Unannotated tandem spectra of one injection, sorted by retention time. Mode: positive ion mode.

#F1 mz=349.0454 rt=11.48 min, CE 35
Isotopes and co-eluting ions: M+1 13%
303.096; 100 / 331.109; 85 / 303.903; 33 / 231.972; 31 / 305.048; 29 / 247.009; 26
283.178; 19 / 302.161; 19 / 232.978; 19 / 231.188; 16 / 244.735; 13 / 313.006; 13
291.088; 12 / 333.112; 11 / 321.217; 10 / 319.059; 10 / 172.089; 9 / 228.007; 9

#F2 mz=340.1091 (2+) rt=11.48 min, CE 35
235.834; 100 / 471.044; 54 / 424.968; 28 / 316.951; 25 / 162.939; 20 / 212.837; 19
208.914; 9 / 144.990; 8 / 295.894; 7 / 191.974; 4 / 470.152; 4 / 293.839; 3
127.064; 3 / 365.043; 2 / 378.925; 2 / 324.924; 2

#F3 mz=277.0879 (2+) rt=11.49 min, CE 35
235.197; 100 / 217.013; 91 / 230.983; 54 / 189.028; 46 / 210.996; 44 / 259.025; 37
198.990; 27 / 187.118; 26 / 155.088; 22 / 204.877; 17 / 248.925; 17 / 232.994; 17
207.132; 16 / 235.957; 15 / 228.936; 15 / 213.033; 14 / 201.144; 14 / 129.108; 13

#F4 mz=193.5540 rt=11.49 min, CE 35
149.062; 100 / 176.956; 94 / 152.012; 76 / 177.962; 76 / 175.074; 58 / 147.087; 39
114.043; 31 / 165.047; 19 / 178.991; 19 / 133.045; 10 / 176.035; 9 / 151.020; 9
150.133; 8 / 123.087; 8 / 121.083; 7 / 184.132; 5 / 59.084; 5 / 170.014; 4

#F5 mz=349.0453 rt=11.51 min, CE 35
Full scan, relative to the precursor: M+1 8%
331.018; 100 / 303.299; 82 / 231.959; 68 / 304.078; 47 / 305.091; 26 / 283.051; 24
307.859; 23 / 247.081; 20 / 186.209; 17 / 313.049; 16 / 301.295; 14 / 232.890; 13
172.162; 13 / 261.007; 12 / 289.315; 10 / 136.090; 10 / 290.995; 9 / 292.988; 8

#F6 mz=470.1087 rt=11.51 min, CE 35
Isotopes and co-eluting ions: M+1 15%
424.004; 100 / 378.087; 19 / 276.023; 11 / 360.137; 5 / 335.853; 4 / 322.109; 3
387.897; 2

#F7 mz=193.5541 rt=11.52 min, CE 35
177.958; 100 / 176.997; 94 / 148.955; 88 / 151.986; 46 / 175.103; 42 / 147.088; 32
114.050; 24 / 117.111; 14 / 178.917; 13 / 165.174; 13 / 176.095; 8 / 121.159; 7
149.992; 5 / 133.128; 5 / 135.053; 5 / 151.078; 5 / 130.826; 4 / 165.956; 3

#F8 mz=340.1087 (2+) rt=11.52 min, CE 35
235.843; 100 / 471.017; 55 / 316.853; 25 / 424.987; 22 / 212.895; 21 / 163.024; 16
145.095; 10 / 208.969; 6 / 295.957; 5 / 364.820; 3 / 127.148; 3 / 293.913; 2
325.027; 2

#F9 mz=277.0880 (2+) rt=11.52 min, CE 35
235.170; 100 / 189.069; 76 / 259.110; 46 / 216.979; 41 / 231.081; 41 / 211.017; 28
186.960; 23 / 155.081; 20 / 248.866; 19 / 129.090; 18 / 201.198; 18 / 205.009; 16
254.107; 16 / 236.005; 14 / 171.135; 13 / 233.147; 11 / 157.008; 11 / 212.985; 11

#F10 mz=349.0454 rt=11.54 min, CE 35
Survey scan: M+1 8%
303.098; 100 / 331.084; 45 / 231.918; 41 / 304.943; 23 / 304.071; 16 / 302.016; 13
232.936; 12 / 308.082; 11 / 305.772; 7 / 291.078; 7 / 247.090; 7 / 334.283; 7
244.734; 6 / 243.742; 6 / 249.773; 6 / 283.099; 6 / 228.219; 6 / 300.859; 5

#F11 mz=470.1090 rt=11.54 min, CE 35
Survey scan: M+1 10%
424.019; 100 / 378.021; 21 / 276.030; 10 / 335.847; 5 / 360.082; 4 / 321.948; 3

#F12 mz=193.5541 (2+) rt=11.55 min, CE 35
177.063; 100 / 149.053; 95 / 177.939; 83 / 152.018; 51 / 175.097; 45 / 147.041; 36
114.055; 28 / 116.936; 26 / 178.942; 18 / 176.337; 14 / 151.387; 12 / 165.027; 11
211.121; 10 / 170.117; 10 / 113.284; 9 / 195.885; 9 / 135.098; 8 / 109.222; 7

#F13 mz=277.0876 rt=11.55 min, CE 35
235.180; 100 / 230.985; 46 / 189.046; 42 / 259.017; 40 / 236.022; 29 / 204.944; 27
210.994; 24 / 187.052; 23 / 217.056; 23 / 213.110; 19 / 155.115; 19 / 199.046; 17
201.080; 17 / 248.933; 16 / 232.950; 16 / 171.096; 12 / 219.106; 12 / 175.045; 12

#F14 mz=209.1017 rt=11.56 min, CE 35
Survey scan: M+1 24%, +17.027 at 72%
192.068; 100 / 193.102; 78 / 191.057; 67 / 181.024; 6 / 163.198; 5 / 195.063; 4
194.065; 3 / 179.957; 2 / 168.080; 2 / 166.979; 2

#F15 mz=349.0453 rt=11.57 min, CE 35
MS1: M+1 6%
303.212; 100 / 231.926; 54 / 331.089; 44 / 303.987; 29 / 307.926; 25 / 233.065; 22
289.977; 16 / 304.929; 15 / 247.166; 12 / 276.971; 11 / 333.873; 8 / 332.992; 7
258.981; 7 / 172.117; 7 / 136.077; 7 / 249.944; 6 / 305.839; 6 / 187.117; 6

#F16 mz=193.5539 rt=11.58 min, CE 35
149.051; 100 / 177.968; 70 / 177.045; 61 / 147.044; 35 / 175.101; 34 / 152.090; 34
114.118; 18 / 165.070; 16 / 179.008; 13 / 116.936; 9 / 137.136; 8 / 175.966; 5
121.135; 4 / 100.009; 3 / 149.975; 3 / 135.046; 3 / 113.022; 3 / 170.142; 3

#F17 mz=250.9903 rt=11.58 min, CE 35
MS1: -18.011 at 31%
234.921; 100 / 233.049; 53 / 174.156; 10 / 210.008; 9 / 180.169; 8 / 205.049; 8
136.165; 7 / 209.035; 6 / 243.035; 6 / 222.890; 6 / 207.112; 5 / 166.205; 4
236.018; 3 / 115.087; 3 / 241.080; 3 / 243.743; 3 / 227.286; 2 / 161.973; 2

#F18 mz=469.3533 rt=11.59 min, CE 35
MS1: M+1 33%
422.988; 100 / 381.829; 57 / 320.920; 35 / 424.079; 34 / 450.508; 34 / 336.322; 25
453.804; 23 / 452.985; 21 / 451.205; 19 / 335.208; 17 / 370.942; 16 / 441.710; 13
262.078; 13 / 422.068; 13 / 454.974; 11 / 247.976; 10 / 383.214; 9 / 276.095; 8

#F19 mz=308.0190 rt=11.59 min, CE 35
243.983; 100 / 261.915; 66 / 279.956; 66 / 205.919; 62 / 197.924; 37 / 202.064; 27
265.921; 24 / 160.008; 9 / 219.819; 9 / 179.013; 7 / 266.856; 7 / 216.036; 7
245.068; 6 / 175.065; 6 / 289.973; 6 / 225.993; 5 / 208.105; 5 / 209.167; 5

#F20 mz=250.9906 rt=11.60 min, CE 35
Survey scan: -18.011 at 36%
234.934; 100 / 232.965; 70 / 222.965; 9 / 174.048; 9 / 209.938; 7 / 208.999; 7
243.203; 6 / 205.048; 6 / 136.166; 5 / 236.063; 5 / 180.178; 5 / 207.031; 5
228.075; 3 / 172.930; 3 / 227.061; 2

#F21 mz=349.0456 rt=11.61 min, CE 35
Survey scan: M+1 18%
303.130; 100 / 231.848; 53 / 331.152; 38 / 302.192; 30 / 307.820; 23 / 233.033; 14
333.848; 13 / 303.984; 12 / 339.996; 10 / 305.015; 9 / 291.104; 7 / 305.800; 7
242.922; 6 / 293.154; 5 / 320.969; 5 / 290.191; 5 / 172.057; 5 / 267.097; 4

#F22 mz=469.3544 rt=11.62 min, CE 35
423.065; 100 / 423.949; 41 / 452.980; 40 / 381.874; 37 / 451.155; 25 / 454.782; 21
428.075; 21 / 454.013; 19 / 452.112; 16 / 380.691; 15 / 426.514; 13 / 441.851; 13
422.451; 12 / 262.036; 12 / 440.955; 11 / 366.194; 10 / 411.138; 9 / 414.120; 9

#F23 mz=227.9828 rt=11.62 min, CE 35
187.020; 100 / 205.028; 44 / 181.988; 22 / 184.003; 14 / 210.160; 13 / 166.104; 12
200.243; 5 / 155.993; 5 / 212.071; 4 / 219.152; 3 / 111.872; 3 / 196.078; 2
133.114; 2 / 130.099; 2 / 174.959; 2 / 102.133; 2

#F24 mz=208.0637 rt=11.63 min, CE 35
191.010; 100 / 190.209; 22 / 162.109; 3

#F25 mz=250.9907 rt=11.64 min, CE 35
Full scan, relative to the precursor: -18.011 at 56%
234.893; 100 / 232.953; 45 / 222.918; 10 / 173.929; 8 / 205.091; 7 / 210.038; 7
232.255; 7 / 180.107; 6 / 209.085; 6 / 207.102; 4 / 243.080; 4 / 236.037; 4
227.828; 3

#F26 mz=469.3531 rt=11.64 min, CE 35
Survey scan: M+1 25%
427.725; 100 / 422.936; 78 / 450.950; 61 / 452.992; 51 / 441.722; 43 / 335.046; 38
381.968; 36 / 335.787; 24 / 378.924; 24 / 424.227; 24 / 384.978; 23 / 447.496; 21
377.066; 21 / 383.034; 20 / 396.829; 18 / 395.101; 17 / 452.044; 16 / 412.828; 15

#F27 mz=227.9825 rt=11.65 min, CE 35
187.010; 100 / 205.140; 12 / 182.053; 12 / 210.143; 7 / 166.144; 6 / 156.104; 5
183.994; 4 / 207.077; 4 / 200.114; 3 / 212.025; 3

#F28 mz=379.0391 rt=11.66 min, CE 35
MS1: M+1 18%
310.999; 100 / 309.992; 35

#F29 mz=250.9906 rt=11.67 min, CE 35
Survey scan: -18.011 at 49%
234.954; 100 / 233.002; 63 / 210.005; 13 / 223.055; 11 / 205.018; 10 / 208.978; 9
243.183; 7 / 174.203; 6 / 136.160; 5 / 227.811; 4 / 207.119; 4 / 236.140; 4
166.104; 3

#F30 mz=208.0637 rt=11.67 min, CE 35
191.034; 100 / 190.224; 22 / 162.159; 2

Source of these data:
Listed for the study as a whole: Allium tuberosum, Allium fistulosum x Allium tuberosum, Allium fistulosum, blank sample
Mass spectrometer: LTQ-FT (Thermo Fisher Scientific)
Sample: organism: Allium fistulosum; tissue: leaf; cultivar: Nissatonegi
Study: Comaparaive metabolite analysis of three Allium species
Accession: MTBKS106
